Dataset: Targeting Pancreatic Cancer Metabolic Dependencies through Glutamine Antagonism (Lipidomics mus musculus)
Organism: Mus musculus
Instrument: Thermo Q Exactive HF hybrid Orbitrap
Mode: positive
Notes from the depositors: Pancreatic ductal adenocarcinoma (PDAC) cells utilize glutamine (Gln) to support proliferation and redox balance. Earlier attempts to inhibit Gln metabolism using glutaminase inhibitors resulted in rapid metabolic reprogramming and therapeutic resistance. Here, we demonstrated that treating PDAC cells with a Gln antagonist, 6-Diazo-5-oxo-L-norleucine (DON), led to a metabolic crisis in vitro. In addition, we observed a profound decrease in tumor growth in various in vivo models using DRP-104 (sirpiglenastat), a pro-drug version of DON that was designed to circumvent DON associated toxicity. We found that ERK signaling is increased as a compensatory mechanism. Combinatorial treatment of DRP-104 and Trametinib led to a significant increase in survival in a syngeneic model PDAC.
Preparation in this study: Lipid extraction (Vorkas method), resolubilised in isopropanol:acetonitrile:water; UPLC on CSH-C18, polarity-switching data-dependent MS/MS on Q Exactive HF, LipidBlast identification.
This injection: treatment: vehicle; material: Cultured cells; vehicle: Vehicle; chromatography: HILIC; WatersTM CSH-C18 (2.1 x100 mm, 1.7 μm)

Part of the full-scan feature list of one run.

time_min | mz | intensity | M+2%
8.34 | 729.5265 | 6.0e4 | -
8.36 | 724.4895 | 1.6e4 | -
8.38 | 881.5158 | 1.7e5 | 14
8.38 | 599.5038 | 1.4e5 | 9
8.38 | 903.4975 | 9.1e4 | 14
8.38 | 859.5352 | 7.5e4 | 19
8.38 | 988.4754 | 2.3e4 | 21
8.40 | 688.5283 | 4.1e4 | -
8.40 | 1023.4441 | 1.5e4 | -
8.40 | 897.4807 | 1.4e4 | -
8.43 | 463.4257 | 1.6e4 | -
8.45 | 857.5155 | 2.3e5 | -
8.45 | 879.4974 | 1.3e5 | -
8.45 | 835.5337 | 1.2e5 | 12
8.45 | 734.4972 | 1.0e5 | 29
8.45 | 964.4755 | 3.1e4 | 18
8.45 | 756.4790 | 2.6e4 | -
8.45 | 778.4610 | 1.6e4 | -
8.47 | 999.4475 | 1.7e4 | -
8.47 | 977.4648 | 1.6e4 | -
8.47 | 523.4724 | 1.5e4 | -
8.53 | 804.6118 | 2.4e4 | -
8.56 | 444.4049 | 5.3e4 | -
8.56 | 449.3606 | 5.1e4 | -
8.58 | 427.3783 | 1.9e5 | 54
8.58 | 778.5388 | 1.3e5 | 10
8.58 | 485.4314 | 8.8e4 | -
8.58 | 800.5205 | 1.7e4 | -
8.60 | 697.5260 | 2.1e5 | 7
8.60 | 395.3495 | 1.1e5 | -
8.60 | 784.5133 | 5.5e4 | 13
8.60 | 755.4847 | 1.5e4 | -
8.60 | 817.4752 | 1.5e4 | -
8.60 | 806.4949 | 1.4e4 | -
8.60 | 795.4933 | 1.4e4 | -
8.62 | 625.5196 | 2.0e5 | 12
8.62 | 754.5385 | 1.5e5 | 12
8.62 | 929.5131 | 1.4e5 | 16
8.62 | 885.5493 | 1.3e5 | 18
8.62 | 469.3653 | 7.1e4 | -
8.62 | 1014.4910 | 3.2e4 | 20
8.62 | 750.5049 | 2.6e4 | -
8.62 | 1027.4814 | 1.8e4 | -
8.62 | 1049.4628 | 1.8e4 | -
8.62 | 923.4965 | 1.7e4 | -
8.62 | 776.5203 | 1.7e4 | -
8.64 | 728.5229 | 2.1e5 | 12
8.64 | 987.4723 | 1.4e4 | -
8.66 | 760.5127 | 1.2e5 | 12
8.66 | 804.4761 | 1.9e4 | -
8.71 | 782.4954 | 4.6e4 | -
8.73 | 928.5915 | 4.3e4 | -
8.73 | 933.5467 | 2.2e4 | -
8.73 | 832.5103 | 2.0e4 | -
8.73 | 651.5353 | 1.5e4 | -
8.75 | 810.5283 | 7.4e4 | 18
8.75 | 785.4668 | 7.3e4 | 11
8.75 | 738.5282 | 6.3e4 | 11
8.75 | 743.4836 | 4.3e4 | -
8.75 | 690.5069 | 3.5e4 | -
8.75 | 758.4480 | 2.6e4 | -
8.75 | 721.5018 | 2.0e4 | -
8.75 | 716.4627 | 1.9e4 | -
8.75 | 843.4250 | 1.9e4 | -
8.77 | 549.4879 | 7.6e4 | 10
8.77 | 765.4655 | 2.7e4 | -
8.77 | 820.4375 | 2.7e4 | -
8.77 | 722.5056 | 1.5e4 | -
8.77 | 798.4567 | 1.4e4 | -
8.80 | 366.3729 | 8.2e4 | -
8.80 | 388.3547 | 1.8e4 | -
8.82 | 852.5600 | 1.2e5 | -
8.82 | 448.3505 | 4.4e4 | -
8.82 | 879.4973 | 4.2e4 | 14
8.84 | 505.4001 | 3.9e4 | -
8.84 | 469.3289 | 3.9e4 | -
8.84 | 854.5680 | 2.6e4 | -
8.86 | 836.5429 | 4.5e4 | -
8.88 | 804.5543 | 2.2e5 | 15
8.88 | 826.5362 | 3.1e4 | -
8.90 | 788.5441 | 1.8e4 | -
8.95 | 808.5199 | 7.3e4 | -
8.95 | 662.5125 | 5.6e4 | -
8.95 | 843.4902 | 3.2e4 | -
8.95 | 864.5600 | 2.4e4 | -
8.97 | 601.5193 | 4.7e4 | -
8.97 | 821.5085 | 3.1e4 | -
8.97 | 537.9154 | 2.9e4 | -
8.97 | 781.4999 | 2.9e4 | -
8.97 | 593.9426 | 1.9e4 | -
8.97 | 598.9398 | 1.8e4 | -
8.97 | 553.8941 | 1.8e4 | -
8.97 | 462.1464 | 1.5e4 | -
8.97 | 893.4971 | 1.5e4 | -
8.97 | 739.5155 | 1.4e4 | -
8.99 | 531.4079 | 1.3e5 | 6
8.99 | 589.4610 | 8.7e4 | 9
8.99 | 553.3899 | 5.7e4 | -
8.99 | 884.5343 | 2.6e4 | -
9.01 | 764.5437 | 8.4e4 | -
